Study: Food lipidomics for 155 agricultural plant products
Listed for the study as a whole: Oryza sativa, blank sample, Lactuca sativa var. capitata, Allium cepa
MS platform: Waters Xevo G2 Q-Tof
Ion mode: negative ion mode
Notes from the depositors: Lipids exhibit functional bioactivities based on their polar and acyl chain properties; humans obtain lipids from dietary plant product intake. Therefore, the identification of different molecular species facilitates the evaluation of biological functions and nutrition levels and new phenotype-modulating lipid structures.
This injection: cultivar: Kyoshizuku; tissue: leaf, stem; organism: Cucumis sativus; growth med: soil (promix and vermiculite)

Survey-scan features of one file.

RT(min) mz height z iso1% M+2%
11.37 951.5146 2.9e2 1 59 -
11.37 157.9318 2.3e2 - - -
11.37 199.8071 2.0e2 - - -
11.37 130.0429 2.1e2 - - -
11.38 670.4552 6.6e2 - - -
11.38 697.4887 2.7e2 - - -
11.38 124.0542 3.2e2 - - -
11.39 756.4500 2.9e2 - - -
11.39 699.5021 1.9e2 - - -
11.39 322.7248 3.2e2 - - -
11.39 221.8433 2.9e2 - - -
11.40 692.4283 3.1e2 - - -
11.40 106.0399 2.1e2 - - -
11.41 142.8840 3.6e2 - - -
11.41 778.4316 2.4e2 - - -
11.42 694.4582 4.6e2 - - -
11.42 121.0415 2.5e2 - - -
11.42 127.0537 2.2e2 - - -
11.43 691.4374 7.0e2 1 52 -
11.43 148.0543 2.6e2 - - -
11.43 159.9779 2.3e2 - - -
11.43 734.4509 2.1e2 - - -
11.44 139.0091 2.4e2 - - -
11.44 101.9354 2.1e2 - - -
11.44 696.4583 2.1e2 - - -
11.44 951.5043 2.0e2 - - -
11.44 770.3925 2.2e2 - - -
11.45 134.0343 5.5e2 - - -
11.45 670.4483 4.4e2 - - -
11.45 320.7223 4.1e2 - - -
11.45 322.7190 3.8e2 - - -
11.45 106.0432 2.1e2 - - -
11.46 219.8473 2.4e2 - - -
11.46 119.0256 3.4e2 - - -
11.47 146.9664 3.7e2 - - -
11.47 755.4330 2.3e2 - - -
11.47 157.9346 1.9e2 - - -
11.47 199.8070 2.0e2 - - -
11.48 121.0360 3.2e2 - - -
11.48 756.4572 3.0e2 - - -
